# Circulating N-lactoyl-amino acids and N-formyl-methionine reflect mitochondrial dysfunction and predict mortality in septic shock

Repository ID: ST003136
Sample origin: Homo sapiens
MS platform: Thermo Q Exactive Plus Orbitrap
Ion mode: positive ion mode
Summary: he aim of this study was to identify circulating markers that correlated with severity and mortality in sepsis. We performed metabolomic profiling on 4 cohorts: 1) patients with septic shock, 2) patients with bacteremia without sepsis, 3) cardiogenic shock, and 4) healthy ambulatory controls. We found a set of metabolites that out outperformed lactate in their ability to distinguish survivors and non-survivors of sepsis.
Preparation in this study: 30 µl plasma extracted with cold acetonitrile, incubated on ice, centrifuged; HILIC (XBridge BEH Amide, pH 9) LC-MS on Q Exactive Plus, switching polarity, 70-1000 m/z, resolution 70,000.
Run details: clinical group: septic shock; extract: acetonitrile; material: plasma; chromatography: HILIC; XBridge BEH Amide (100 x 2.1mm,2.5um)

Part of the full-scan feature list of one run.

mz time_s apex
834.690 330 2.2e5
109.917 330 2.2e5
363.012 330 2.1e5
806.671 330 2.1e5
84.911 330 2.0e5
687.725 330 2.0e5
866.710 330 1.9e5
826.774 330 1.9e5
670.759 330 1.9e5
236.903 330 1.8e5
688.724 330 1.8e5
617.771 330 1.8e5
170.058 330 1.6e5
612.809 330 1.6e5
208.014 330 1.5e5
883.680 330 1.5e5
552.809 330 1.5e5
185.939 330 1.4e5
933.666 330 1.4e5
83.222 330 1.4e5
572.779 330 1.3e5
315.879 330 1.2e5
121.916 330 1.2e5
490.833 330 1.0e5
516.830 330 9.8e4
634.761 330 9.6e4
668.260 330 9.6e4
918.677 330 7.3e4
630.802 331 5.1e5
265.035 331 4.0e5
121.923 331 3.5e5
474.802 331 2.0e5
305.954 331 2.0e5
403.931 331 1.9e5
902.647 331 1.6e5
964.667 331 1.5e5
140.942 331 1.5e5
460.989 331 1.3e5
176.902 331 8.5e4
333.095 331 8.1e4
139.914 331 7.9e4
74.083 331 6.4e4
464.905 332 8.5e5
404.866 332 7.8e5
557.874 332 7.6e5
224.943 332 7.0e5
459.897 332 6.2e5
393.957 332 6.1e5
655.851 332 5.9e5
295.980 332 5.7e5
756.838 332 5.0e5
687.888 332 4.2e5
502.842 332 4.1e5
324.918 332 4.0e5
657.851 332 4.0e5
494.944 332 3.9e5
294.879 332 3.3e5
559.872 332 2.8e5
306.889 332 2.8e5
368.926 332 2.8e5
366.911 332 2.8e5
406.863 332 2.7e5
401.855 332 2.6e5
758.837 332 2.6e5
221.933 332 2.3e5
461.895 332 2.3e5
209.975 332 2.1e5
700.796 332 2.0e5
564.881 332 1.8e5
594.919 332 1.8e5
662.860 332 1.7e5
695.783 332 1.6e5
894.749 332 1.6e5
753.827 332 1.5e5
856.812 332 1.4e5
222.899 332 1.4e5
662.818 332 1.2e5
123.920 332 1.1e5
499.832 332 1.0e5
303.879 332 9.5e4
176.862 332 8.0e4
363.900 332 6.9e4
298.990 333 9.9e5
410.048 333 9.6e5
690.897 333 7.1e5
448.004 333 6.4e5
592.920 333 5.6e5
94.931 333 5.3e5
121.028 333 4.8e5
319.910 333 4.3e5
698.796 333 4.0e5
589.911 333 3.8e5
485.960 333 3.4e5
398.965 333 3.3e5
692.897 333 3.2e5
562.863 333 3.1e5
796.772 333 2.8e5
92.062 333 2.6e5
600.819 333 2.6e5
172.973 333 2.5e5
420.897 333 2.4e5
491.934 333 2.4e5
372.092 333 2.3e5
788.875 333 2.1e5
226.941 333 2.1e5
79.990 333 2.1e5
518.874 333 2.0e5
854.814 333 1.9e5
94.933 333 1.9e5
138.933 333 1.8e5
367.150 333 1.7e5
798.772 333 1.4e5
732.764 333 1.3e5
275.855 333 9.5e4
86.909 333 8.6e4
992.726 333 7.4e4
632.801 333 6.3e4
208.048 334 9.3e5
308.984 334 6.3e5
178.880 334 4.6e5
441.958 334 4.4e5
209.987 334 3.6e5
213.005 334 3.5e5
345.979 334 3.4e5
539.934 334 2.5e5
443.956 334 1.8e5
216.042 334 1.8e5
637.911 334 1.5e5
634.782 334 1.0e5
86.096 335 6.8e5
138.919 335 6.7e5
305.965 335 6.3e5
279.051 335 6.0e5
152.022 335 3.5e5
136.993 335 3.2e5
172.030 335 2.9e5
136.888 335 2.6e5
510.741 335 1.6e5
154.063 335 1.5e5
176.886 335 1.5e5
473.807 335 1.0e5
79.925 335 9.2e4
176.953 335 8.7e4
241.095 336 7.1e5
203.139 336 5.8e5
351.068 336 3.0e5
98.926 336 1.9e5
503.055 338 6.3e5
396.022 338 6.1e5
178.951 338 6.1e5
332.816 338 4.7e5
309.099 338 3.8e5
176.882 338 3.7e5
376.806 338 3.1e5
474.764 338 2.8e5
276.928 338 2.7e5
179.877 338 1.9e5
670.715 338 1.8e5
572.740 338 1.8e5
251.019 338 1.7e5
326.030 338 1.7e5
512.738 338 1.1e5
104.071 338 7.4e4
314.787 339 9.7e5
232.842 339 9.0e5
361.173 339 8.6e5
276.831 339 7.0e5
376.787 339 5.3e5
412.764 339 4.1e5
210.122 339 4.0e5
316.785 339 3.8e5
213.063 339 3.0e5
288.074 339 2.8e5
278.830 339 2.1e5
378.785 339 1.9e5
201.066 339 1.8e5
205.085 339 1.7e5
414.762 339 1.6e5
293.954 339 1.5e5
229.118 339 1.5e5
118.061 339 1.4e5
416.741 339 1.3e5
574.720 339 8.9e4
85.040 339 8.2e4
94.934 339 6.6e4
126.022 339 6.5e4
175.108 340 4.2e5
176.128 340 3.7e5
246.237 340 3.3e5
234.840 340 2.8e5
476.743 340 2.7e5
233.933 340 2.5e5
414.743 340 2.4e5
370.754 340 2.3e5
638.700 340 1.8e5
338.832 340 1.3e5
172.166 341 7.4e5
355.011 341 5.7e5
74.060 341 5.5e5
163.110 341 4.9e5
